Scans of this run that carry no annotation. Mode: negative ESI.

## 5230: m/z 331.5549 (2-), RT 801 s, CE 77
52.2769 3
65.0391 3
66.6227 3
72.0090 4
78.9589 100
92.0664 12
96.9694 5
107.0360 15
132.8676 44
134.0468 53
134.8652 51
136.8625 12
154.9413 3
158.9238 5
169.9886 4
203.6244 4
207.2891 4
232.7631 14
234.7606 10
339.9691 4
360.3294 5

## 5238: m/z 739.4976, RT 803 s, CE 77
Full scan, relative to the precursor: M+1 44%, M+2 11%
61.9881 36
81.0344 100
83.0501 44
94.0838 36
98.9490 36
102.1282 34
171.9836 32
218.8086 38
263.7663 34
358.8679 36
452.3321 39

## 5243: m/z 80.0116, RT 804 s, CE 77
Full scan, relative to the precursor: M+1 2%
75.3689 100
75.5413 85

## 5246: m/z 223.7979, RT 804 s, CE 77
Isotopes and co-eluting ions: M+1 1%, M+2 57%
53.8948 1
81.0344 3
83.0502 3
92.0687 3
92.8948 1
107.0050 1
118.9341 1
123.9018 100
125.8995 94
126.9034 2
132.8674 2
134.8651 3
223.7984 8

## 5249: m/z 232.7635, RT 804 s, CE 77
75.0085 4
92.0680 2
114.9017 5
132.8676 68
134.8651 100
135.0298 4
136.8633 2
232.7629 2

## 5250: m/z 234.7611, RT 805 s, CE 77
75.0086 3
100.9043 2
116.8992 5
132.8677 19
134.8652 100
135.0294 4
136.8626 46
220.1462 1
234.7610 2

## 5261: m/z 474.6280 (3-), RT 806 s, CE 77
114.9360 100
116.9342 54
117.8585 6
123.9018 9
125.8993 15
157.9269 6
203.8692 15
205.8666 15
206.9500 9
212.8345 10
214.8320 14
216.8297 10
227.9523 6
281.4180 6
411.3461 6
503.3940 6
565.8400 7

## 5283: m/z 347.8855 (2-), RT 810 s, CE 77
51.2786 3
53.3829 4
56.9955 36
59.9850 100
64.4286 4
79.9572 10
83.4601 4
87.2179 5
92.0658 13
92.0712 5
114.9646 5
118.7080 5
188.9392 58
189.9426 4
191.0076 4
202.0478 5
206.9493 34
232.0960 4
250.9396 9
294.9024 17
312.9124 9
356.9017 9
400.8674 13
615.5076 5
658.7845 4
684.4182 5

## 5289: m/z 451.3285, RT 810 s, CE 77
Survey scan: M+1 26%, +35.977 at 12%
56.8989 32
59.9849 45
79.9571 64
81.0344 100
83.0501 86
92.0646 93
92.0705 94
98.1189 36
292.8939 38
367.0594 62
451.3291 49

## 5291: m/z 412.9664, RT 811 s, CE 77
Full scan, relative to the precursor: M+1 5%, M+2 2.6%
50.2819 25
57.2238 28
59.9849 30
61.8393 26
67.1969 29
71.0137 92
78.9589 100
79.7316 30
99.3645 34
100.2066 30
121.2718 33
164.6941 32
182.6870 31

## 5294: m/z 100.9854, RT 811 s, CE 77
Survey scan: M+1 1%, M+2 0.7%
56.9955 100
57.9037 2
60.9929 91
80.0117 8
92.0691 3

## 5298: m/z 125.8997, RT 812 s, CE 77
61.9893 1
125.8995 100

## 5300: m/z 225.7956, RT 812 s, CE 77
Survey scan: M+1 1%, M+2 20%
81.0344 3
83.0501 6
92.0685 4
123.9017 28
125.8995 100
126.9038 3
127.8971 24
134.8647 1
136.8619 2
225.7955 6

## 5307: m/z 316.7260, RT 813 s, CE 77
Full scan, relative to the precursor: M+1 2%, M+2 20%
60.9929 8
75.0086 5
78.9589 100
79.9572 3
92.0673 5
96.9694 6
114.9361 22
115.9395 2
116.9342 37
117.9379 2
122.9846 3
123.9017 5
125.0004 6
125.8993 20
127.8970 10
135.0295 4
136.0339 2
152.9954 5
166.0537 3
171.0061 9
181.0274 2
182.0576 2
197.0218 4
214.8326 8
216.8298 18
218.8280 4
223.8708 2
225.7946 4
226.0490 2

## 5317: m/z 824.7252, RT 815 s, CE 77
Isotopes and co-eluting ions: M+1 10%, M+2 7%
59.9851 100
90.0328 16
194.8590 19
236.1449 19
294.9042 20
312.9128 22
360.0157 19
400.8674 64
451.8191 17
506.8315 25
577.6904 20
612.7924 28

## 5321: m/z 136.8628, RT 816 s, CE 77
75.0086 1
76.0120 1
78.9590 1
92.0693 1
96.9355 2
136.8625 100

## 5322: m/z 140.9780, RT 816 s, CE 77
56.9955 100
59.9850 83
60.9929 45
80.0116 8
92.0701 3
96.9880 4
97.9311 3
100.9854 3
107.9983 3
122.9674 5
140.9778 5

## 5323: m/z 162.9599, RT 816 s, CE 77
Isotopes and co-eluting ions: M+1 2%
56.9955 79
59.9850 100
60.9929 2
61.9881 4
63.9622 2
66.0096 3
80.0116 7
80.9167 2
92.0678 2
96.9880 1
100.9852 2
114.9645 2
122.9674 27
140.9778 19
162.9596 2

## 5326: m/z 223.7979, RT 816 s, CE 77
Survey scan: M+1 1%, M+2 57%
81.0343 3
83.0500 3
92.0681 2
123.9017 100
124.9058 2
125.8995 100
126.9032 2
132.8669 1
134.8650 3
223.7977 7

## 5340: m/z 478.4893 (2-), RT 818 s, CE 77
68.0182 10
74.7218 10
76.4087 13
78.9588 100
79.9460 11
92.0690 48
94.0297 18
107.0362 21
114.9364 14
116.9344 24
134.0469 72
185.0328 19
223.7517 11
242.6978 12
354.2698 13
500.8015 12
615.5246 13
925.2913 14

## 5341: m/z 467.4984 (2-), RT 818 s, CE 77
65.9834 9
74.2862 10
78.9588 100
94.0296 23
94.2076 10
107.0361 22
127.0059 11
134.0472 87
173.7748 12
185.0336 20
241.0108 11
433.5814 12
784.6273 13

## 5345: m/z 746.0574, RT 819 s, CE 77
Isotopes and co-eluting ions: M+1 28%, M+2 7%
62.9638 4
65.0143 1
78.9589 100
92.0251 2
92.0662 9
96.9694 2
107.0359 4
134.0469 23
135.0506 2
151.8942 1
211.0005 2
215.9402 1
224.8646 1
260.8911 2
312.9484 2
346.0565 1
412.3496 1
429.9915 2
507.9444 1
545.0880 1
603.8410 1
605.3326 1
677.2512 1

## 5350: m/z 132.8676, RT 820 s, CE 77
132.8676 100

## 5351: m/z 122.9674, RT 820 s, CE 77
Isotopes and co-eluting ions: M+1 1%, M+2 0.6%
56.9955 22
59.9851 100
60.9883 2
92.0667 3
122.9677 2

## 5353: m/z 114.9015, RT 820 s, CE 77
51.0343 1
71.0138 3
92.0690 1
96.9274 1
97.9313 1
114.9015 100

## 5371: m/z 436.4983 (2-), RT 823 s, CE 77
71.0138 13
78.9589 100
86.0247 21
87.0087 44
107.0363 19
112.7534 17
119.4755 13
134.0472 64
167.7756 16
238.7937 12
241.7797 14
254.0025 31
397.4626 14
400.0299 14
706.0792 15

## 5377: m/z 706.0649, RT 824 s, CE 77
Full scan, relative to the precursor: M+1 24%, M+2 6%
59.9850 9
62.9639 5
78.9588 100
107.0356 4
134.0468 24
260.3065 4
321.8575 4
670.1433 4

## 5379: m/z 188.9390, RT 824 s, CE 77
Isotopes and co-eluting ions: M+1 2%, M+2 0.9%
56.9955 28
59.9850 100
60.9885 2
80.0115 2
107.9338 2
114.9647 2
188.9389 13

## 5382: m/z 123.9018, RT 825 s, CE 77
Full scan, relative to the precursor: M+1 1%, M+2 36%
56.9956 15
59.9850 86
78.9589 3
114.9640 2
123.9018 100

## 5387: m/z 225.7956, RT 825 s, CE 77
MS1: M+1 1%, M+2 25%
78.9588 11
81.0344 3
83.0501 7
92.0688 2
123.9018 25
124.9053 2
125.8995 100
126.9035 1
127.8971 24
134.8651 1
136.8627 2
225.7955 5

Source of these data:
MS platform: Thermo Q Exactive Orbitrap
Run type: pooled QC
Method: MS/MS negative mode
Sample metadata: chromatography: HILIC; SeQuant ZIC-pHILIC (150 x 4.2 mm, 5 um); material: Cultured cells
Project: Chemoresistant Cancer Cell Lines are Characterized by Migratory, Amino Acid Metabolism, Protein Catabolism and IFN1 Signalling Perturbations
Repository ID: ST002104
